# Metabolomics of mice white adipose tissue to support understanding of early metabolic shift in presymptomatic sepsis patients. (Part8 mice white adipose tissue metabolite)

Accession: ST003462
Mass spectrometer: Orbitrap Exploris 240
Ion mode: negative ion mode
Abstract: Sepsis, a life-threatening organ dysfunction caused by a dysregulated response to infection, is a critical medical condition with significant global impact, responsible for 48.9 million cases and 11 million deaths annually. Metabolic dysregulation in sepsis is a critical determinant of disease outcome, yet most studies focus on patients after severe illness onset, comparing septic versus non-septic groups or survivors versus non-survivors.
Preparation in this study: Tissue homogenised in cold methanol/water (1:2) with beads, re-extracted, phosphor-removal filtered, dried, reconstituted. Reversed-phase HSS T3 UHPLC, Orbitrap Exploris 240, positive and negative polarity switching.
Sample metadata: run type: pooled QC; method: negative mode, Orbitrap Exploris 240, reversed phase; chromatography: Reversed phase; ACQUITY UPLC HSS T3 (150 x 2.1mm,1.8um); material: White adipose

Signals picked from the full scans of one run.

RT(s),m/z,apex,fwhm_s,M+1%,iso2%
268,295.882,3.7e4,5,-,-
268,267.146,3.3e4,3,-,-
270,103.040,1.8e5,2,-,-
270,343.995,1.1e5,12,13,-
270,191.020,9.3e4,5,-,-
271,664.057,9.5e4,3,-,-
271,219.009,8.7e4,3,-,-
271,633.127,7.6e4,3,-,-
271,203.973,7.0e4,3,-,-
271,764.990,5.5e4,3,-,-
271,175.942,3.9e4,6,-,-
271,260.940,3.7e4,3,-,-
271,766.990,3.5e4,3,-,-
271,193.944,7.9e4,3,-,-
271,315.950,4.2e4,3,-,-
271,231.899,3.5e4,3,-,-
273,245.114,9.6e4,5,-,-
273,276.899,8.2e4,3,-,-
273,278.896,6.3e4,3,-,-
274,296.957,1.9e5,3,-,-
274,265.019,1.7e5,3,-,-
274,313.959,1.6e5,3,-,-
274,286.928,1.0e5,3,-,-
274,303.930,8.4e4,3,-,-
274,293.885,7.8e4,5,-,-
274,108.020,6.6e4,3,-,-
274,341.954,5.7e4,3,-,-
274,271.931,4.4e4,4,-,-
274,150.018,4.2e4,3,-,-
274,318.938,4.2e4,3,-,-
274,152.023,4.0e4,3,-,-
274,396.881,3.8e4,3,-,-
274,248.925,2.1e5,4,-,-
274,250.922,1.7e5,4,-,-
274,133.907,7.6e4,4,-,-
274,220.909,3.6e4,5,-,-
275,258.146,6.9e4,2,-,-
275,362.051,3.5e4,3,-,-
276,231.135,9.3e4,3,-,-
276,295.094,5.4e4,3,-,-
276,342.987,1.8e5,2,-,-
276,359.031,1.5e5,2,-,-
276,405.901,1.4e5,3,-,-
276,200.056,1.1e5,2,-,-
276,371.921,1.0e5,2,-,-
276,488.918,9.1e4,2,-,-
276,390.933,8.5e4,3,-,-
276,385.989,7.0e4,3,-,-
276,365.932,6.3e4,2,-,-
276,113.989,5.6e4,6,-,-
276,407.898,5.2e4,3,-,-
276,400.962,4.5e4,3,-,-
276,392.930,4.2e4,2,-,-
277,219.081,7.5e4,2,-,-
278,246.965,3.9e4,31,-,-
279,245.114,1.6e5,4,-,-
279,145.881,3.5e4,10,-,-
280,336.060,7.4e4,4,-,-
280,484.789,4.5e4,31,-,-
280,258.146,1.4e5,3,-,-
281,102.934,7.7e4,131,-,-
282,419.990,1.9e5,2,-,-
282,454.959,8.9e4,2,-,-
282,229.902,4.2e4,8,-,-
283,188.002,8.3e4,3,-,-
283,153.900,7.9e4,26,-,-
283,565.921,7.9e4,3,-,-
283,237.934,6.7e4,4,-,-
283,193.877,6.3e4,26,-,-
283,163.929,4.9e4,24,-,-
283,136.863,1.4e5,29,-,-
283,161.045,7.8e4,4,-,-
283,258.182,4.8e4,3,-,-
284,159.869,5.3e4,26,-,-
284,141.868,4.5e4,25,-,-
285,172.868,1.6e5,27,-,-
285,128.878,1.4e5,27,-,-
285,197.890,8.2e4,17,-,-
285,453.786,6.8e4,56,-,-
285,149.887,5.9e4,23,-,-
285,316.801,5.0e4,15,-,-
285,267.848,4.7e4,26,-,-
285,318.798,3.2e4,6,-,-
285,326.830,1.4e5,26,17,-
285,292.167,3.9e4,3,-,-
286,221.842,1.7e5,31,-,-
286,346.056,6.3e4,5,-,-
287,137.036,4.3e4,15,-,-
287,298.070,1.0e5,3,-,-
288,420.975,8.8e4,3,-,-
288,212.882,4.3e4,27,-,-
288,463.906,4.3e4,3,-,-
288,481.967,4.3e4,3,-,-
288,419.966,3.3e4,3,-,-
289,461.910,6.6e4,3,-,-
289,471.938,3.3e4,3,-,-
290,338.859,9.3e4,32,-,-
291,225.916,5.8e4,6,-,-
291,253.955,5.7e4,4,-,-
291,281.950,3.6e4,5,-,-
